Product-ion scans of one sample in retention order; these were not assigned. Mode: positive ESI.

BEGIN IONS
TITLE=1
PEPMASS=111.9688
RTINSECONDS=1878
70.9427 223
88.9529 384
89.0025 454
97.0100 121
98.0078 999
106.9633 361
107.0126 208
111.9690 73
END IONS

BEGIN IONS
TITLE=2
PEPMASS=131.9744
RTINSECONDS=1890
55.9353 72
62.9300 459
69.0707 65
86.0971 639
88.0049 411
89.0025 138
90.9039 999
97.0100 815
98.0078 319
99.0039 81
100.0248 144
106.0152 171
107.0129 86
108.9143 229
113.9640 67
115.9643 171
117.9599 54
118.0353 68
121.9663 508
122.0193 167
126.9245 320
END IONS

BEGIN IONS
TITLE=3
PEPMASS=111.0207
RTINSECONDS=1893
69.0707 47
78.9953 122
87.0047 65
88.0048 367
97.0100 999
106.0152 218
111.0209 160
END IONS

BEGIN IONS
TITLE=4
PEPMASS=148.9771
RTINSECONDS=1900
65.0394 256
105.0338 438
121.0287 999
END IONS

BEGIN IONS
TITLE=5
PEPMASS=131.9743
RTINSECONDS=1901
62.9299 437
86.0971 633
88.0047 404
89.0026 170
90.9038 973
90.9485 50
97.0100 999
98.0079 353
100.0250 93
106.0155 257
108.9143 163
111.1282 42
115.9644 203
117.9602 56
121.9664 518
122.0196 123
126.9245 312
END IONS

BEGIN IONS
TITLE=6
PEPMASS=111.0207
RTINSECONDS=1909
78.9952 94
87.0047 56
88.0049 392
97.0100 999
106.0152 210
111.0210 144
END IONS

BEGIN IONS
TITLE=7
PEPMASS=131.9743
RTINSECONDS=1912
62.9299 335
86.0971 666
87.9102 41
88.0049 365
89.0027 175
90.9039 999
97.0101 959
98.0078 382
100.0251 51
106.0152 225
108.9142 160
115.9644 193
117.9597 78
118.0355 85
121.9663 517
122.0194 125
126.9246 251
END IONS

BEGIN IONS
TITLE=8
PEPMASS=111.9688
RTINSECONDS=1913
70.9426 369
88.9530 381
89.0025 407
97.0097 81
98.0077 999
106.0154 41
106.9633 359
107.0128 224
111.9691 63
END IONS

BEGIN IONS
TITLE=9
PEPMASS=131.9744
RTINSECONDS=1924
55.9356 57
62.9300 464
69.0707 45
72.9380 68
75.9123 60
75.9347 61
78.9999 59
86.0972 765
88.0049 384
89.0028 181
90.9039 927
97.0101 999
98.0077 452
100.0149 71
100.0251 138
106.0153 162
108.9144 183
115.9641 261
117.9600 81
118.0354 130
121.9665 550
122.0198 154
126.9245 266
131.9746 76
END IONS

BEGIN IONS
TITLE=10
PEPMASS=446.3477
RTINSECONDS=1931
75.8935 80
148.1473 65
236.1493 999
296.0163 78
308.7731 90
330.1917 91
414.7035 81
428.3361 123
446.3461 517
END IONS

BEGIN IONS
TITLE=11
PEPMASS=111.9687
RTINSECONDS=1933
70.9426 381
79.9976 59
88.0050 48
88.9530 456
89.0026 386
97.0101 164
98.0078 999
106.9636 283
107.0130 250
111.9691 77
END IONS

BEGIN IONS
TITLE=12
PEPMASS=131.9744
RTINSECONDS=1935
55.9354 55
62.9300 473
72.9379 78
75.9132 65
77.0362 49
78.9996 51
86.0971 700
88.0049 642
89.0025 159
90.9039 991
90.9485 47
97.0100 999
98.0076 435
99.0040 65
100.0249 104
106.0152 178
107.0128 93
108.9142 206
115.9645 181
116.9725 62
117.9599 111
118.0353 111
121.0573 48
121.9664 573
122.0193 140
126.9250 259
END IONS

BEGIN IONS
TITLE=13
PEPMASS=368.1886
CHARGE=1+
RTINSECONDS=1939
255.0661 41
305.1204 56
307.1351 218
309.1514 555
325.1463 124
327.1613 999
345.1710 79
END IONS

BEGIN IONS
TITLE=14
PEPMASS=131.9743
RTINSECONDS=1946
55.9353 61
62.9300 421
69.0707 50
75.9103 49
77.0129 46
78.9999 43
86.0971 849
88.0049 479
89.0026 131
90.9039 939
96.0896 47
97.0101 999
98.0078 459
100.0247 118
106.0150 215
107.0130 97
108.9141 173
108.9588 62
109.0192 67
113.9641 58
115.9645 176
116.9725 64
117.9598 67
118.0348 93
121.9665 433
122.0193 59
126.9247 232
END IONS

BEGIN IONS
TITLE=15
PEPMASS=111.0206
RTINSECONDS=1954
69.0707 45
78.9951 99
87.0047 66
88.0049 416
97.0100 999
106.0153 180
111.0209 148
END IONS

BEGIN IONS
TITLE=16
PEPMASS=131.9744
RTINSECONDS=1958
62.9300 328
86.0971 733
88.0049 416
89.0026 114
90.9039 678
97.0100 999
98.0077 394
99.0037 66
100.0250 112
106.0153 207
107.0128 69
108.9141 146
113.9645 51
115.9647 213
116.9722 49
117.9600 71
118.0353 46
121.9664 478
122.0195 87
126.9246 267
END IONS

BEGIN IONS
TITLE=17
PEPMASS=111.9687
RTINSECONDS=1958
70.9426 240
88.9530 375
89.0025 476
97.0104 73
98.0077 999
106.9635 208
107.0128 205
END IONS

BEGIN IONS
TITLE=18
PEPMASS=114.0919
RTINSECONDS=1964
72.9380 713
90.9483 999
108.9587 762
114.0917 743
END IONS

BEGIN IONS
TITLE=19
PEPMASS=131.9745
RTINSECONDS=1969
62.9300 272
69.0706 53
69.9952 45
78.9997 63
86.0972 771
88.0050 567
89.0025 210
90.9040 769
90.9484 86
97.0101 999
98.0078 486
100.0246 46
106.0154 190
108.9142 151
108.9583 44
115.9647 215
117.9597 71
118.0354 67
120.0503 50
121.9663 469
122.0197 115
126.0667 40
126.9245 220
END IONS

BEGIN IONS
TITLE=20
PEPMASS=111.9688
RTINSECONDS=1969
70.9427 207
88.9531 327
89.0025 393
97.0102 125
98.0078 999
106.9635 243
107.0130 275
END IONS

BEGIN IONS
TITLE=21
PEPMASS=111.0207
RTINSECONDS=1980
78.9952 86
87.0047 57
88.0049 415
97.0100 999
106.0151 190
111.0209 130
END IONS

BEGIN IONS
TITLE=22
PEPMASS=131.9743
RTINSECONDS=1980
62.9300 303
75.9135 42
86.0971 520
88.0049 339
89.0026 123
90.9039 468
97.0101 999
98.0077 299
99.0039 52
100.0248 84
106.0153 208
107.0130 50
108.9142 124
115.9644 177
117.9594 52
118.0354 72
121.9662 438
122.0192 71
126.9246 120
END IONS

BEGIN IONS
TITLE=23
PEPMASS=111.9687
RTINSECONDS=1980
70.9426 246
88.0051 43
88.9530 327
89.0024 417
97.0101 89
98.0077 999
106.9633 244
107.0128 210
111.9686 62
END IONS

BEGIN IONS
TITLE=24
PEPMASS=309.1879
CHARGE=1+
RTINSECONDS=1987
65.9500 52
97.0112 198
98.9008 52
111.0267 121
132.1309 84
167.0889 999
252.7227 63
291.1775 83
309.1883 273
END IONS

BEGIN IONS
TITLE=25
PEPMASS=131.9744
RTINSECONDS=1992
62.9299 322
86.0971 502
88.0049 488
89.0027 120
90.9038 680
90.9479 53
97.0101 999
98.0077 353
99.0038 77
100.0252 99
106.0153 191
107.0131 45
108.9142 101
115.9643 142
116.9725 80
118.0357 79
121.9663 397
122.0195 94
126.9245 174
END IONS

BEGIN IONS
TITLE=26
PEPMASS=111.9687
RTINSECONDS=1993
70.9426 231
88.0049 42
88.9530 290
89.0026 416
97.0101 114
98.0078 999
106.9632 243
107.0130 265
111.9687 64
END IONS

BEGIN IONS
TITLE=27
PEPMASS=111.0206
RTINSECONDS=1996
78.9951 62
87.0048 61
88.0049 356
97.0100 999
106.0152 189
111.0209 125
END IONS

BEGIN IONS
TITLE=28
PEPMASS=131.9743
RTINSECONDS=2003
55.9353 50
62.9299 371
86.0971 576
88.0049 401
89.0026 150
90.9039 731
97.0100 999
98.0077 401
100.0251 77
106.0152 218
108.9142 118
115.9642 169
116.9724 95
117.9594 52
118.0352 40
121.9665 345
126.9247 118
END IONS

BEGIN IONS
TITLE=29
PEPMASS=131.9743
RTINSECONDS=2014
55.9354 60
62.9299 358
86.0971 714
88.0048 347
89.0026 129
90.9039 551
97.0100 999
98.0078 468
99.0038 51
100.0251 72
106.0152 205
107.0123 45
108.9143 141
115.9643 177
116.9722 45
117.9597 71
118.0352 60
121.9663 530
122.0193 80
126.9247 161
END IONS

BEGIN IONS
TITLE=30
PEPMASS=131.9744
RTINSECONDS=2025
55.9353 43
62.9299 352
86.0972 481
88.0049 400
89.0026 164
90.0556 41
90.9039 430
97.0101 999
98.0079 343
100.0251 41
106.0151 181
107.0130 48
108.9141 85
115.9646 172
116.9716 51
118.0351 64
121.9665 356
122.0195 54
126.9245 129
END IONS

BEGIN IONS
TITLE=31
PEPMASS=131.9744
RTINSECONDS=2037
62.9300 281
79.0000 41
86.0972 545
88.0050 391
89.0026 165
90.9039 573
90.9484 42
97.0101 999
98.0079 287
100.0145 58
100.0251 68
106.0154 190
107.0133 49
108.9142 129
115.9644 175
116.9721 79
117.9599 83
118.0350 44
121.9665 329
122.0200 40
126.9247 114
END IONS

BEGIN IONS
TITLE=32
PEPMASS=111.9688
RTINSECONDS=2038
70.9426 314
88.0050 47
88.9530 293
89.0025 369
97.0099 101
98.0078 999
106.9633 282
107.0130 252
111.9689 46
END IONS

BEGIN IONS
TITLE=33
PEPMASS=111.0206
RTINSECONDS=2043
55.0551 42
69.0708 68
78.9952 47
87.0047 78
88.0049 401
97.0101 999
106.0152 207
111.0209 103
END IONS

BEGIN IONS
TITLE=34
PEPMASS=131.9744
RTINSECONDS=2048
62.9300 291
86.0971 477
88.0048 515
89.0026 177
90.9038 450
90.9482 59
97.0101 999
98.0078 402
100.0250 68
106.0152 222
107.0128 97
108.9144 71
113.9640 47
115.9646 220
116.9724 64
118.0352 74
121.9664 363
126.9249 96
END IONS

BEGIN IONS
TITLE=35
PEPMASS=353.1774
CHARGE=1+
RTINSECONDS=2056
90.9485 46
237.0582 43
255.0675 114
331.1351 56
333.1509 211
335.1668 999
351.1623 69
353.1774 530
END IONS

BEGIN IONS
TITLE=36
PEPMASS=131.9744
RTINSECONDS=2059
55.9353 48
62.9299 336
75.9139 48
79.0000 56
86.0972 569
88.0049 381
89.0027 181
90.9039 316
92.0118 68
97.0101 999
98.0077 379
100.0247 85
106.0151 225
107.0129 65
108.9142 69
115.9644 210
116.9724 48
117.9596 65
121.9666 380
122.0196 157
126.9248 108
131.9738 47
END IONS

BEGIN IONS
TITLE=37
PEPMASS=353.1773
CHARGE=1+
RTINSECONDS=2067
255.0683 43
281.0988 43
331.1357 138
333.1506 242
335.1667 999
351.1614 64
353.1774 819
END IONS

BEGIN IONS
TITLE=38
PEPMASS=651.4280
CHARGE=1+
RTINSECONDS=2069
331.1358 64
333.1519 102
335.1671 978
353.1776 999
354.1804 57
END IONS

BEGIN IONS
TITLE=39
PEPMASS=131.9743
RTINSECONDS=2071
62.9300 270
86.0971 530
88.0049 485
89.0026 173
90.9040 109
97.0100 999
98.0077 299
106.0154 144
107.0129 66
115.9642 185
116.9724 40
117.9600 67
121.9665 340
126.9247 45
END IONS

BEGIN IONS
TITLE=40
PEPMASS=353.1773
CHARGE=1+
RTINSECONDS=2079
233.0807 999
331.1356 114
333.1517 144
335.1665 683
351.1628 56
353.1774 465
END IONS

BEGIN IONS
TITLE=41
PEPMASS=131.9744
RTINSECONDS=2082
62.9301 303
86.0972 471
88.0049 428
89.0027 129
90.9039 359
92.0118 112
97.0101 999
98.0078 356
100.0250 100
106.0153 300
107.0130 70
108.9139 42
108.9591 43
115.9645 181
116.9726 63
117.9599 81
118.0354 45
121.9665 355
126.9249 96
END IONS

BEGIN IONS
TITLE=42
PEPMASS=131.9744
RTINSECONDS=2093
62.9300 168
86.0971 260
88.0049 274
89.0026 130
90.9039 311
97.0101 999
98.0077 359
106.0152 211
107.0131 90
108.9143 65
115.9643 140
116.9725 46
117.9600 50
121.9663 192
126.9248 66
END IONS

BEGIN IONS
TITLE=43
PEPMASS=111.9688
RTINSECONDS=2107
70.9427 199
88.0048 49
88.9531 295
89.0025 338
97.0101 151
98.0078 999
106.9633 224
107.0133 196
111.9688 46
END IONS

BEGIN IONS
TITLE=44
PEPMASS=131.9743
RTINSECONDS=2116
62.9299 267
86.0971 369
88.0049 393
89.0025 105
90.9039 256
97.0100 999
98.0078 402
99.0038 106
100.0250 51
106.0153 188
107.0127 59
115.9645 119
116.9724 47
117.9596 51
121.9663 264
122.0191 181
126.9248 66
END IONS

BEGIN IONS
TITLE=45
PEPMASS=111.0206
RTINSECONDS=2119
78.9951 56
87.0047 40
88.0048 405
97.0100 999
106.0153 191
111.0210 97
END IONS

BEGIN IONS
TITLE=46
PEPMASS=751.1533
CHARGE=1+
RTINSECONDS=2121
164.1491 72
250.8850 76
371.3446 80
510.9177 105
531.8758 85
683.4255 106
751.1533 999
END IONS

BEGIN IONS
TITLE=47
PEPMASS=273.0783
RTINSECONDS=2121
71.0864 70
181.0970 81
212.0597 90
255.1745 999
259.0809 227
273.0786 544
END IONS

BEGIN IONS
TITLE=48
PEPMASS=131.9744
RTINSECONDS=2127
62.9300 163
86.0971 244
88.0049 298
89.0027 108
90.9039 146
97.0101 999
98.0078 418
106.0154 223
107.0131 100
115.9645 149
117.9597 55
121.9666 177
END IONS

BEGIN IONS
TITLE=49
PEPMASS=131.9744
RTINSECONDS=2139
62.9300 281
86.0971 449
88.0049 449
89.0025 180
90.9038 183
97.0101 999
98.0078 451
100.0250 84
106.0151 177
107.0131 85
115.9645 175
116.9721 59
117.9601 71
121.9664 330
126.9246 60
END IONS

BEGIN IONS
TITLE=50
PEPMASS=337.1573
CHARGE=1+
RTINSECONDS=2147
75.9164 45
88.9690 52
90.9484 94
116.9636 45
130.9788 45
148.9899 72
151.0219 57
159.0108 47
170.8516 49
235.0594 48
269.0851 110
271.0982 307
273.1150 114
291.1253 999
296.1314 92
309.1357 360
314.1418 370
END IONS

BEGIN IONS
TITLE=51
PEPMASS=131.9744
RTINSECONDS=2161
62.9300 381
86.0971 517
88.0049 519
89.0026 128
90.9039 192
92.0101 58
97.0100 999
98.0078 390
100.0250 68
106.0151 198
107.0127 80
108.9140 51
115.9645 229
117.9602 56
121.9663 344
126.9244 63
END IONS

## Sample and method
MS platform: Q Exactive
Method: iterative inclusion list acquisition
Material: sewage sludge
Title: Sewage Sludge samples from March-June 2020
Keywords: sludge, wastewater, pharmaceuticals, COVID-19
